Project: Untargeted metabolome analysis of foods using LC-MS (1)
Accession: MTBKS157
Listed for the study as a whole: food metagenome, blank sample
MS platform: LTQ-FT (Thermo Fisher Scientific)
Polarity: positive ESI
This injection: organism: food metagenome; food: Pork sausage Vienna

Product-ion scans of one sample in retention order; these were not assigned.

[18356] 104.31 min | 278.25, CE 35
95.0085  18.4, 97.9467  16.6, 104.9064  19.4, 109.0046  23.0
133.1390  39.6, 152.1142  21.7, 189.0260  30.8, 207.0876  100.0
224.2521  66.8, 260.2941  42.3

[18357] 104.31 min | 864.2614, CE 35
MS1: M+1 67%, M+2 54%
354.9516  70.0, 429.1172  46.4, 445.0134  55.7, 521.3657  99.8
593.9577  38.7, 643.7580  43.9, 797.1033  64.5, 797.7900  73.2
815.6548  100.0, 847.6469  43.0

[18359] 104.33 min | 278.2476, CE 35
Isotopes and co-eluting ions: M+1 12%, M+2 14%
94.9611  24.6, 98.0607  18.6, 104.8641  14.1, 107.0155  23.7
108.9904  16.0, 119.0087  18.7, 132.9088  20.0, 189.0796  17.3
207.0419  100.0, 250.2652  15.3

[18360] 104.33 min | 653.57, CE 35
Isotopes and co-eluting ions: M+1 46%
265.1949  46.3, 341.0713  34.9, 383.3096  92.1, 389.1782  63.4
407.2173  30.1, 529.2424  49.2, 604.2530  40.1, 608.6086  37.8
622.1993  100.0, 635.5828  75.4

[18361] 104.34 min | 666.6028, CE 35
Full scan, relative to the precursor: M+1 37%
241.1021  12.5, 381.2510  100.0, 381.8890  14.9, 408.3664  12.5
421.3218  13.9, 582.3882  30.3, 596.1574  64.7, 636.1844  18.2
649.2604  55.6, 650.0311  22.5

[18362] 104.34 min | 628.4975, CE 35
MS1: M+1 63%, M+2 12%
264.9564  3.1, 328.9974  5.0, 346.1773  3.2, 371.0892  3.1
415.3716  3.6, 543.8000  3.4, 579.2393  4.0, 592.8123  2.7
597.1241  2.9, 611.3135  100.0

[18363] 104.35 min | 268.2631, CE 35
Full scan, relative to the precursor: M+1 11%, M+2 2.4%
86.0351  88.6, 87.0843  36.9, 109.9412  20.4, 135.1365  13.2
137.0645  8.2, 143.1576  13.5, 157.0987  12.3, 171.1680  19.4
211.1160  10.5, 251.1871  100.0

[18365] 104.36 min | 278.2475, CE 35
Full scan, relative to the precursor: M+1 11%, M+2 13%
94.9878  29.7, 97.9731  26.4, 100.9669  17.5, 119.0760  21.8
122.8626  19.8, 133.0313  29.6, 189.1895  38.4, 207.1492  100.0
224.2711  69.5, 260.2487  37.0

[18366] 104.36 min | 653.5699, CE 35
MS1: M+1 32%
229.0333  27.1, 319.3357  26.8, 381.2667  42.4, 382.6786  23.2
383.4193  83.6, 389.0396  83.6, 604.4133  34.7, 608.4695  20.9
635.5886  100.0, 636.4025  36.0

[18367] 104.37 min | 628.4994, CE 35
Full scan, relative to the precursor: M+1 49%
221.0316  3.1, 284.8631  5.1, 329.1488  4.2, 415.4236  8.5
522.9925  3.0, 567.3564  5.1, 596.0890  3.3, 597.2182  3.5
610.7618  7.7, 611.4228  100.0

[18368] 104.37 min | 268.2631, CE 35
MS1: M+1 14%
85.9439  100.0, 86.9825  79.3, 156.1551  52.1, 171.2106  31.6
218.9096  23.4, 224.0993  9.4, 227.2682  15.0, 228.2364  8.8
251.1714  34.5, 252.1185  13.2

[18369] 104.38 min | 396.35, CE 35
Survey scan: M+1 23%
132.0470  28.8, 247.2086  4.8, 283.2223  9.4, 332.7655  2.1
350.4194  100.0, 355.2412  2.2, 369.0107  2.5, 378.2361  63.2
379.2415  2.3

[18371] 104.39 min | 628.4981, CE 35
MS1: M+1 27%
285.2155  4.0, 329.0834  6.5, 415.2903  6.8, 523.3022  2.9
567.5511  2.9, 579.4237  2.6, 597.5665  2.4, 609.6991  2.1
611.2792  100.0

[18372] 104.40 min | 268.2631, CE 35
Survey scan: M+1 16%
85.9154  100.0, 86.9962  80.1, 95.0181  7.5, 142.0881  6.5
156.0110  11.5, 156.9857  11.7, 167.9721  7.6, 227.1317  10.0
242.1235  7.2, 251.2154  33.8

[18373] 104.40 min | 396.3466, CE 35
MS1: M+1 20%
132.0362  65.2, 181.1118  4.7, 285.0613  3.8, 301.1950  12.5
350.3351  100.0, 360.9647  5.1, 365.7329  4.5, 378.2534  77.9
379.1399  4.5, 380.1646  5.3

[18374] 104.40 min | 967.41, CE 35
457.1805  65.6, 633.7864  67.1, 658.3387  60.4, 738.8799  78.8
784.6421  65.5, 795.6127  69.2, 830.5439  96.8, 893.6155  86.4
924.8206  99.2, 948.8693  100.0

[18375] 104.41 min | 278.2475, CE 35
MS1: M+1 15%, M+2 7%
94.8560  43.3, 95.9248  26.3, 119.1074  29.2, 123.9522  28.1
133.0684  34.7, 189.1213  22.9, 190.1619  27.8, 207.1083  100.0
208.0976  79.5, 260.3148  31.6

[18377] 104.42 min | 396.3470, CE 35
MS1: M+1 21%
121.0278  2.6, 131.9834  47.5, 191.1180  2.6, 228.1378  2.7
247.2820  7.1, 265.1054  6.0, 312.3688  3.5, 326.3392  3.0
350.3748  100.0, 378.3258  45.6

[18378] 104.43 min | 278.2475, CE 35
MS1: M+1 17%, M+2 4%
105.0713  13.3, 134.1570  25.8, 135.1304  21.9, 150.1835  14.3
153.1062  19.1, 190.1880  35.3, 207.1858  54.6, 208.1614  100.0
225.2424  34.8, 261.1821  37.3

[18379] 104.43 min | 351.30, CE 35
334.2337  100.0

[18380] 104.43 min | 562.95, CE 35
448.4042  39.4, 449.3406  23.8, 450.4183  100.0, 461.2723  39.7
478.2370  23.9, 492.2075  76.0, 504.3760  59.8, 513.1492  55.1
544.5765  90.2, 545.6434  74.6

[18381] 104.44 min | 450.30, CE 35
149.0234  50.6, 160.8763  36.6, 190.9982  38.2, 226.8702  35.8
347.1955  35.6, 365.4329  100.0, 382.3738  79.3, 394.1806  95.4
401.0074  57.1, 431.3385  47.2

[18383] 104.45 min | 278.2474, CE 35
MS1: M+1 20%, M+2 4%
98.1014  16.8, 139.9051  16.5, 152.1911  21.3, 153.1900  15.7
189.1850  15.8, 190.2424  27.9, 207.0972  31.8, 208.1087  100.0
251.2764  21.6, 261.2167  43.5

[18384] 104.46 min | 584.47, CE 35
220.9867  2.6, 286.7078  2.3, 329.0397  3.1, 363.9103  2.6
377.4595  2.7, 535.4131  4.8, 548.9448  2.6, 551.8305  2.1
567.2656  100.0

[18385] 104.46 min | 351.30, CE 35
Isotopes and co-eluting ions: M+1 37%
334.3210  100.0

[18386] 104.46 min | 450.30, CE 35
175.1072  36.6, 330.1470  15.6, 337.3478  94.3, 347.2003  21.8
365.1905  100.0, 369.2882  11.4, 382.3900  43.4, 394.2973  49.6
418.7900  13.8, 432.5118  18.4

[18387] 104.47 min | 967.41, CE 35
517.2267  68.6, 614.6486  52.8, 795.6921  59.2, 800.2664  58.3
834.6577  49.6, 863.4668  62.3, 899.6107  100.0, 903.5621  52.1
917.3593  39.4, 948.7413  63.1

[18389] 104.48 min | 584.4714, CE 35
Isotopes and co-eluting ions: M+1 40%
329.1899  4.4, 353.1917  3.0, 371.3349  4.7, 479.2228  2.7
517.4454  2.5, 523.4208  2.1, 553.4597  2.9, 565.6788  2.3
566.8757  24.7, 567.4879  100.0

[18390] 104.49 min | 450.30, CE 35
276.2571  20.2, 330.3773  38.3, 337.3343  100.0, 347.3761  33.3
349.2438  14.5, 365.2724  74.9, 382.3959  32.2, 393.7530  16.2
394.4309  63.8, 432.4973  28.0

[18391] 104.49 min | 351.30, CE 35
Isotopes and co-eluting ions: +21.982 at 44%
334.3268  100.0

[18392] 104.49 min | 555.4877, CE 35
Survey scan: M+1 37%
312.1793  16.1, 327.1816  15.3, 329.1442  27.5, 500.5704  12.4
512.7250  32.9, 523.4317  100.0, 524.4245  14.3, 525.1181  23.5
536.2695  20.8, 538.3668  31.1

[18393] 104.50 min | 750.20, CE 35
493.4239  23.9, 515.5810  26.4, 617.7230  26.1, 664.2454  20.2
681.8040  20.5, 689.6484  28.9, 700.9798  24.1, 718.6188  33.9
731.6547  100.0, 732.5075  27.7

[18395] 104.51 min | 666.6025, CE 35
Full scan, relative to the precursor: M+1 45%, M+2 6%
490.3311  60.0, 505.3709  61.5, 511.0589  82.2, 512.4584  55.6
530.2523  57.6, 532.4388  64.2, 563.0092  87.9, 565.3704  59.7
621.3322  100.0, 635.2510  99.8

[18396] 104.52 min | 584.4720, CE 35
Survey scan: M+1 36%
265.0110  3.2, 328.6628  3.1, 371.3446  7.7, 479.2817  5.5
517.5789  4.0, 523.4134  3.8, 535.3094  5.5, 566.7965  27.9
567.4926  100.0, 575.6649  2.9

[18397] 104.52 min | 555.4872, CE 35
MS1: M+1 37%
278.3107  100.0, 284.7169  16.3, 326.9672  16.4, 328.3864  27.8
365.2061  12.6, 523.3594  64.1, 524.3247  73.7, 525.4047  10.7
537.7390  51.8, 538.5972  24.6

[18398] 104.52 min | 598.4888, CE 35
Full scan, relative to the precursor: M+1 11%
328.9452  10.4, 371.2872  11.9, 513.2477  16.8, 531.4363  7.8
549.4840  7.7, 566.1672  8.2, 567.2775  100.0, 579.6741  11.3
580.4177  9.0, 581.4244  16.9

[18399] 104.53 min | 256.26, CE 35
87.9959  80.3, 101.9235  100.0, 116.0794  81.3, 128.1636  11.1
130.0019  28.9, 144.1373  8.4, 158.1387  68.3, 186.0982  41.0
218.9131  5.0, 237.2491  4.9

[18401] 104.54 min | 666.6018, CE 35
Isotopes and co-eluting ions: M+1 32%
464.2268  57.9, 490.4977  40.8, 530.3084  48.9, 570.5121  28.2
582.2783  48.2, 585.6299  45.4, 598.9242  36.0, 617.1359  100.0
635.3544  46.8, 648.5461  91.2

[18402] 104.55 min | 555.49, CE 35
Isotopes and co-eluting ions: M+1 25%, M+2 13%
278.3447  35.5, 309.1140  3.0, 327.2491  16.6, 329.3652  9.9
401.2848  3.1, 483.4594  3.6, 509.3170  3.6, 523.3429  100.0
524.3949  27.5, 537.3930  23.1

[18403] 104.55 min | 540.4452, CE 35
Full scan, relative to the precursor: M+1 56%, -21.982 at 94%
327.3398  4.4, 329.1282  4.7, 473.3341  2.8, 491.5350  3.6
509.1966  4.2, 523.2425  100.0

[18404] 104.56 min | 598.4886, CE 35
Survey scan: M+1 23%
284.9784  9.2, 329.1967  15.6, 371.2288  9.6, 513.3436  16.7
548.7606  7.4, 549.4247  10.4, 566.2690  13.4, 567.3335  100.0
579.7939  9.5, 581.0544  10.2

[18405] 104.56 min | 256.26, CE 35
87.8784  100.0, 95.0479  31.2, 101.9376  92.6, 116.1234  67.1
130.0437  35.6, 144.0660  19.6, 158.0131  27.7, 171.9972  34.5
214.2452  35.7, 238.1889  25.5

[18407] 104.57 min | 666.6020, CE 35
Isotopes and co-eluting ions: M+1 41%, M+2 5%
237.2116  21.9, 431.1316  21.5, 461.6756  42.5, 530.2258  56.3
535.5774  23.5, 620.5430  19.6, 629.9113  20.5, 635.1797  100.0
647.7133  27.8, 649.3546  22.7

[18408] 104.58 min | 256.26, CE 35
87.9415  89.7, 102.0017  100.0, 115.9378  65.1, 121.0154  20.7
130.1132  43.4, 144.1095  29.7, 158.0371  18.4, 172.1133  15.0
186.1736  44.7, 200.0661  35.7

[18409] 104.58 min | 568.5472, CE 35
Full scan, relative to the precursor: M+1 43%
313.0988  3.8, 314.2479  2.2, 401.1216  2.6, 461.3888  5.4
519.4095  4.7, 523.2582  12.2, 537.1826  4.1, 549.3033  2.4
550.6514  100.0, 551.6912  21.6

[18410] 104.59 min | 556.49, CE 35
278.3478  23.0, 328.1729  10.7, 371.0432  25.5, 475.4558  5.1
489.4710  5.8, 507.2128  15.7, 524.2803  100.0, 525.3607  37.4
538.5944  25.2, 539.3046  13.6

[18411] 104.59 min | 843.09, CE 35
473.4048  71.7, 669.4425  36.8, 684.4868  48.6, 685.5246  62.4
785.0363  32.9, 793.2129  61.6, 811.5001  28.1, 824.3736  100.0
825.3737  56.4, 826.0649  34.2

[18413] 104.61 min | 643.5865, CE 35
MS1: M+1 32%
297.0366  38.1, 371.9715  16.3, 463.3432  62.7, 562.2464  17.8
563.0394  18.3, 594.4365  50.5, 611.3610  17.8, 612.2722  18.3
616.3927  33.3, 625.3665  100.0

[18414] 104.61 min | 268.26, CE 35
85.9395  100.0, 95.0150  4.8, 135.8429  7.5, 142.0131  13.5
156.1151  26.5, 170.2159  8.0, 184.0047  3.9, 219.1069  3.0
250.1816  5.3, 251.2932  5.3

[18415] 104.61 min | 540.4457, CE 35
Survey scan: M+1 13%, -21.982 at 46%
327.3455  4.6, 329.0720  3.8, 337.9916  2.7, 509.2137  4.3
522.7672  13.6, 523.3677  100.0

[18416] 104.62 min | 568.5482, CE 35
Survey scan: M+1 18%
295.1621  2.6, 314.3083  2.8, 328.9390  2.3, 330.2878  9.6
461.3781  3.4, 505.2700  2.2, 523.2371  4.5, 537.3759  3.1
550.6686  100.0, 551.8342  23.7

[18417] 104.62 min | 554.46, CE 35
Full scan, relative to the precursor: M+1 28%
221.0301  3.6, 240.9882  2.4, 285.1174  5.0, 327.2769  20.1
329.1004  12.9, 435.2836  2.7, 479.2646  4.0, 505.3178  3.8
523.3115  100.0, 537.0408  10.9

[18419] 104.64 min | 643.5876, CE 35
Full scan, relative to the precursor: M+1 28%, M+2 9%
351.3015  24.9, 356.1723  32.7, 371.9012  94.0, 430.0755  22.6
446.1075  100.0, 573.0783  23.9, 594.5928  25.8, 598.4373  35.1
612.3074  69.5, 625.4062  63.3

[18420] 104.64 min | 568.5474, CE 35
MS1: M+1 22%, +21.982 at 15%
295.1487  3.8, 313.2460  4.1, 314.3340  2.7, 461.4313  2.8
519.3043  3.3, 523.2762  6.7, 537.3121  6.6, 550.6561  100.0
551.7131  34.3

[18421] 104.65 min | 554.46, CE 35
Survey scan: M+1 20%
177.0056  3.4, 220.7841  2.8, 285.1028  6.1, 327.2551  16.4
329.1451  17.8, 435.2967  3.1, 505.3646  2.9, 523.3063  100.0
537.2299  15.1

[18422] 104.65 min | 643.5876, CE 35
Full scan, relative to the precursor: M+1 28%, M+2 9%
192.9271  36.5, 268.1208  23.1, 373.1864  62.0, 459.2438  40.1
510.7076  53.7, 537.1542  100.0, 563.6151  34.8, 577.6322  60.4
595.1365  71.8, 598.5045  17.6

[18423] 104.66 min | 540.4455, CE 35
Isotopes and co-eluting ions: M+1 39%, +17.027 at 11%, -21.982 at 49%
285.0225  2.4, 327.1320  2.6, 329.2307  4.3, 491.3920  2.0
508.8006  2.0, 523.2889  100.0

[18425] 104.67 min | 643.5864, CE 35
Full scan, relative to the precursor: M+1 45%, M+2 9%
226.0090  20.6, 372.0356  37.2, 445.2321  33.5, 543.0124  18.8
560.6308  23.7, 585.2471  30.0, 594.4427  26.0, 612.2846  50.6
625.3217  100.0, 626.2047  25.5

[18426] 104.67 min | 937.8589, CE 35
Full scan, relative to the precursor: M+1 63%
381.4485  19.4, 417.2501  100.0, 431.2590  45.4, 435.2365  13.7
448.8724  23.1, 477.2275  19.4, 622.9544  16.1, 685.4113  36.1
695.7889  22.6, 920.0251  42.9

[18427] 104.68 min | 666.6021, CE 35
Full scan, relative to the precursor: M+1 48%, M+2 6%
237.0865  24.8, 463.5244  17.5, 464.3879  20.4, 554.5980  19.6
568.4355  28.3, 582.4696  34.0, 595.7438  24.3, 596.4455  100.0
649.0209  78.4, 649.7648  20.6
